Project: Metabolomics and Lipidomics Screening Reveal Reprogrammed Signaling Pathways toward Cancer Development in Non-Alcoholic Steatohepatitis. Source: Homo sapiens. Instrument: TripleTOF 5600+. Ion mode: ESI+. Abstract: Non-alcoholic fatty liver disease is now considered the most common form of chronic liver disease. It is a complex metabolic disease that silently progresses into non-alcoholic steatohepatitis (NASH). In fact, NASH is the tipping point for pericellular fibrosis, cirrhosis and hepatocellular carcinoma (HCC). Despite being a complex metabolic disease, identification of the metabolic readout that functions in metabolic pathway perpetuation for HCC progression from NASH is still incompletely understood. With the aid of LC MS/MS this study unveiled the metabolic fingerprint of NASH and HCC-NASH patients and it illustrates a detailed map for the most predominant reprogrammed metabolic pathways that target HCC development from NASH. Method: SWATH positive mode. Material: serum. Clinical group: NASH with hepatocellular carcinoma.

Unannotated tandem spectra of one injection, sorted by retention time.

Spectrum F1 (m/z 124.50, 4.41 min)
strong (>30%): 59.0475 86.0949 118.0858
medium (5-30%): 58.0643 65.0383 73.0639 77.0372 79.0523 91.0533 114.0629

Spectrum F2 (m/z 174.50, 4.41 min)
strong (>30%): 84.0807 91.0537 119.0489 123.0452 136.0766 162.1139 165.0570 171.1143
medium (5-30%): 125.1073 149.0250

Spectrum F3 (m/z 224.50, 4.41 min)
strong (>30%): 113.0363 149.0231 205.1604 219.1752 220.1831
medium (5-30%): 129.0705 142.0863 177.1265 203.0527 206.1666

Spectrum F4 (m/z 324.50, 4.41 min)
strong (>30%): 98.9817 112.8941 149.0169 176.0637 180.8981 197.9274 199.1676 203.0491 227.0775 305.1097

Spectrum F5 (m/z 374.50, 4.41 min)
strong (>30%): 266.9984 355.0696 356.0701 371.0997
medium (5-30%): 73.0452 149.0207 267.9996 268.9923 357.0642 372.1013

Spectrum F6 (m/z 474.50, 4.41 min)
strong (>30%): 147.0649 207.0300 221.0863 341.0195 342.0163 369.1266 429.0928 430.0940 445.1224 446.1190

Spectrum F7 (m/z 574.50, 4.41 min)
strong (>30%): 112.8958 221.0835 355.0654 357.0640 445.1193 534.2001 551.2133 551.5109 553.2063 568.5320

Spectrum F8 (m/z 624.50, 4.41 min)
strong (>30%): 355.0667 610.1836 611.1786 612.1829
medium (5-30%): 221.0825 281.0480 282.0496 356.0705 357.0685 613.1844

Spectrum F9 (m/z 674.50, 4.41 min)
strong (>30%): 112.8933 281.0538 295.1012 341.0153 342.0229 357.0611 429.0862 431.0910 668.5944 669.6232

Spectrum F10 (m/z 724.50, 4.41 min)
strong (>30%): 112.8985 114.8919 383.8893 396.8763 439.3875 530.6693 577.5344 685.6919 716.6607
medium (5-30%): 192.0395

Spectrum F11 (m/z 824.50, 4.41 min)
strong (>30%): 112.8961 114.8915 242.0199 355.0655 523.4717 577.5106 801.6387 820.7034 822.6789 822.7721

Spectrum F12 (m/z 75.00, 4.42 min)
strong (>30%): 59.0504 60.0455 69.0445
medium (5-30%): 53.0023 55.0555 61.0394
weak (<5%): 58.0276 65.0389 70.0665 72.0799

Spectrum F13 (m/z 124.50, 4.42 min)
strong (>30%): 58.0641 86.0954 118.0860
medium (5-30%): 59.0482 69.0691 73.0639 84.0418 91.0525 114.0626 121.0307

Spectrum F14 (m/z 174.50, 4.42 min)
strong (>30%): 84.0815 91.0545 119.0503 136.0754 171.1140
medium (5-30%): 123.0449 125.1057 149.0240 162.1150 165.0544

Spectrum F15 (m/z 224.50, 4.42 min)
strong (>30%): 113.0345 149.0226 205.1589 219.1763 220.1826
medium (5-30%): 70.0651 129.0710 142.0842 159.0658 206.1625

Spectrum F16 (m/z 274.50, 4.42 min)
strong (>30%): 149.0228
medium (5-30%): 150.0260 150.0762 205.0857
weak (<5%): 57.0700 121.0265 235.2015 258.1148 259.2095 267.0539

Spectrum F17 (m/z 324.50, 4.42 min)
strong (>30%): 132.1015 149.0166 176.0652 197.9289 203.0524 207.0328 208.0100 226.0408 289.0373 301.1390

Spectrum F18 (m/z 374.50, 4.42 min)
strong (>30%): 266.9979 355.0695 356.0688 371.1016
medium (5-30%): 73.0466 149.0215 267.9998 268.9950 357.0651 372.1009

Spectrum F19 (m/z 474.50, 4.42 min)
strong (>30%): 147.0650 207.0328 341.0186 342.0168 429.0897 445.1149
medium (5-30%): 221.0868 281.0524 430.0874 446.1244

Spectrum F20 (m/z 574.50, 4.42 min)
strong (>30%): 112.8922 114.8911 221.0838 282.0471 295.1122 313.2745 369.1182 523.4849 551.2140 551.4937

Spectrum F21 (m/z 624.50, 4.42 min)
strong (>30%): 355.0692 610.1807 611.1761 612.1833
medium (5-30%): 221.0836 281.0521 282.0575 356.0654 357.0686 613.1780

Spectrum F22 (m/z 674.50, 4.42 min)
strong (>30%): 112.8944 341.0191 355.0678 429.0880 430.0902
medium (5-30%): 221.0855 333.9642 406.6730 431.0991 473.1773

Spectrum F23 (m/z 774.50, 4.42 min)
strong (>30%): 578.5327 758.2242
medium (5-30%): 114.8896 593.5546 622.5254 692.7067 759.2073 760.2241 762.2230 769.7043

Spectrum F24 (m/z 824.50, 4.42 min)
strong (>30%): 112.8953 114.8914 355.0715 549.4827 551.5087 604.6537 636.5390 642.5195 698.4537 787.6780

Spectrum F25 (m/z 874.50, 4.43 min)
strong (>30%): 112.8930 520.6260 577.5245 579.5359 607.5770 612.5132 804.3484 824.7100 835.5657 850.7944

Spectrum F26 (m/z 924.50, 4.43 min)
strong (>30%): 112.8951 114.8923 429.0939 818.4520 906.2734 907.2469 907.6456 909.4987 913.7173 921.9983

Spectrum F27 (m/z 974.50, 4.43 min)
strong (>30%): 112.8981 114.8957 582.5958 672.5137 766.5027 950.6991 964.3815
medium (5-30%): 219.0231 864.3064 963.7501

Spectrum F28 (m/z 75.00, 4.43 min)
strong (>30%): 59.0487 60.0445
medium (5-30%): 53.0023 61.0319 63.0201 65.0368 67.0512 69.0426 70.0643
weak (<5%): 56.0490

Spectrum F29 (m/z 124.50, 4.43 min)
strong (>30%): 58.0643 59.0487 86.0955 91.0537 118.0861
medium (5-30%): 55.0532 65.0371 70.0656 73.0645 77.0376

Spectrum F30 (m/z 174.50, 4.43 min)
strong (>30%): 136.0757 171.1130
medium (5-30%): 84.0813 91.0543 119.0492 123.0423 125.1058 149.0220 162.1119 165.0551

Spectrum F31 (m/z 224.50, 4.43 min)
strong (>30%): 113.0360 142.0848 149.0216 205.1591 220.1826
medium (5-30%): 111.1181 129.0701 203.0532 206.1633 217.1718

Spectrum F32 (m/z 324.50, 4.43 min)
strong (>30%): 149.0200 176.0667 197.9285 203.0536 223.0629 281.0543 301.1509 305.2675 310.1572 313.2746

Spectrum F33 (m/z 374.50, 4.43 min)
strong (>30%): 267.0020 355.0730 356.0710 371.1026
medium (5-30%): 73.0467 149.0234 268.0016 268.9986 357.0686 372.1024

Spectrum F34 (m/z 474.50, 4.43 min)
strong (>30%): 73.0450 147.0635 207.0294 221.0840 341.0164 342.0192 429.0865 445.1140
medium (5-30%): 112.8941 281.0488

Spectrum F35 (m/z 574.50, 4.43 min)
strong (>30%): 112.8949 221.0836 313.2750 371.1168 551.4666 551.5087 552.2004 565.5259 566.4969
medium (5-30%): 561.3558

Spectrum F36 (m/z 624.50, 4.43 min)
strong (>30%): 610.1838 611.1891 612.1841
medium (5-30%): 221.0846 281.0510 355.0727 356.0728 357.0674 613.1881 614.1902

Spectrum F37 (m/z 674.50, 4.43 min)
strong (>30%): 355.0796 429.0893 430.0826
medium (5-30%): 112.8970 221.0831 369.1206 383.3184 411.3480 431.0941 479.3624

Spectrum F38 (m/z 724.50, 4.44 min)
strong (>30%): 112.8966 114.8937 391.9227 453.3568 705.5104 706.5579 712.5650
medium (5-30%): 207.0320 286.7675 372.7719

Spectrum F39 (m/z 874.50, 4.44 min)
strong (>30%): 577.5193 579.5433 850.7804 851.7816 852.8079 864.7756
medium (5-30%): 835.8679 860.5945 868.8336 870.3495

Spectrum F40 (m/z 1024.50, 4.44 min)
strong (>30%): 112.8957 835.7209 846.3364 1002.9983 1018.2084
medium (5-30%): 114.8950 830.3609 883.5186 916.1064 1015.0250

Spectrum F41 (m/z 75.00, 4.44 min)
strong (>30%): 59.0480 60.0443 69.0434
medium (5-30%): 51.0207 53.0010 53.0375 55.0529 61.0345 65.0377 70.0645

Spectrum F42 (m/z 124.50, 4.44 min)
strong (>30%): 58.0657 59.0501 65.0390 86.0969 91.0545 118.0869
medium (5-30%): 59.0721 73.0645 77.0401 79.0549

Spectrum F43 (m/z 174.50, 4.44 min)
strong (>30%): 84.0794 91.0534 136.0760 171.1124
medium (5-30%): 77.0370 119.0475 123.0442 149.0237 162.1132 165.0543

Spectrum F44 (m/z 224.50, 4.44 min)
strong (>30%): 113.0345 149.0229 205.1579 219.1747
medium (5-30%): 69.0698 142.0858 159.0660 206.1629 217.1070 220.1831

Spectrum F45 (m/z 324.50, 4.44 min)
strong (>30%): 124.9810 176.0664 197.9269 199.1668 203.0553 223.0588 229.1019 301.1386 313.2769 315.1694

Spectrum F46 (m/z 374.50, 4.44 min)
strong (>30%): 267.0000 355.0717 356.0732 371.1017
medium (5-30%): 73.0468 149.0234 268.0031 281.0540 357.0652 372.1036

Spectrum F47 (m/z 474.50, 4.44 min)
strong (>30%): 221.0820 341.0177 342.0169 343.0168 369.1202 429.0873 430.0906 445.1154 446.1229 447.1160

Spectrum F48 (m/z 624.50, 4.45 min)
strong (>30%): 355.0675 610.1858 611.1945 612.1897
medium (5-30%): 221.0836 266.9979 281.0479 356.0736 357.0670 613.1849

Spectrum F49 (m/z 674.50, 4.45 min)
strong (>30%): 112.8949 221.0791 341.0136 355.0619 429.0874 430.0946 431.0785 472.9771 572.5394 657.5645

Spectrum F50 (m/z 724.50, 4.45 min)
strong (>30%): 112.8957 257.9969 440.3768 451.8484 524.8168 689.6953 701.2479 710.5981 714.4227 716.5057

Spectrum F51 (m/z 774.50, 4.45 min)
strong (>30%): 112.8964 429.0868 504.1220 758.2236 759.2216 759.6792 760.2300 761.2136 766.6814 768.6607

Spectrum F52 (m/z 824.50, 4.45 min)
strong (>30%): 112.8965 219.0319 221.0823 341.0260 355.0774 534.5739 594.5215 728.4148 779.7390 812.4025

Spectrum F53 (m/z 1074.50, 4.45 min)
strong (>30%): 112.8964
medium (5-30%): 96.9223 114.8959 219.0126 222.9910 614.4963 856.4810 928.3413 1015.3303 1048.3906

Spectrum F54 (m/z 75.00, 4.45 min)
strong (>30%): 59.0503 60.0451
medium (5-30%): 53.0021 53.0383 55.0555 58.0284 61.0350 65.0378 69.0415 70.0655

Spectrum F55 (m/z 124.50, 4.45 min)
strong (>30%): 58.0651 59.0495 65.0382 73.0636 77.0399 86.0959 91.0539 118.0857
medium (5-30%): 79.0558 121.0300

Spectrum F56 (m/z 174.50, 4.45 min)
strong (>30%): 84.0798 136.0739 171.1121
medium (5-30%): 91.0525 119.0491 123.0421 125.1050 149.0224 162.1117 165.0529

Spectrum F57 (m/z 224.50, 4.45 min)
strong (>30%): 113.0350 142.0871 149.0235 205.1580 219.1754 220.1814
medium (5-30%): 129.0694 159.0636 203.0547 203.1417

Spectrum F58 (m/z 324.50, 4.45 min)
strong (>30%): 112.8934 114.8946 149.0221 176.0660 192.0411 197.9308 203.0528 207.0318 301.1428 312.3137

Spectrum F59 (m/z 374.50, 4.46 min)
strong (>30%): 266.9986 355.0701 356.0703 371.1007
medium (5-30%): 73.0461 149.0219 267.9969 268.9879 357.0674 372.1002

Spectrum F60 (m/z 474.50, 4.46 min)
strong (>30%): 221.0847 341.0177 369.1200 429.0890 445.1230 446.1199 447.1164
medium (5-30%): 295.1007 430.0909 431.0891
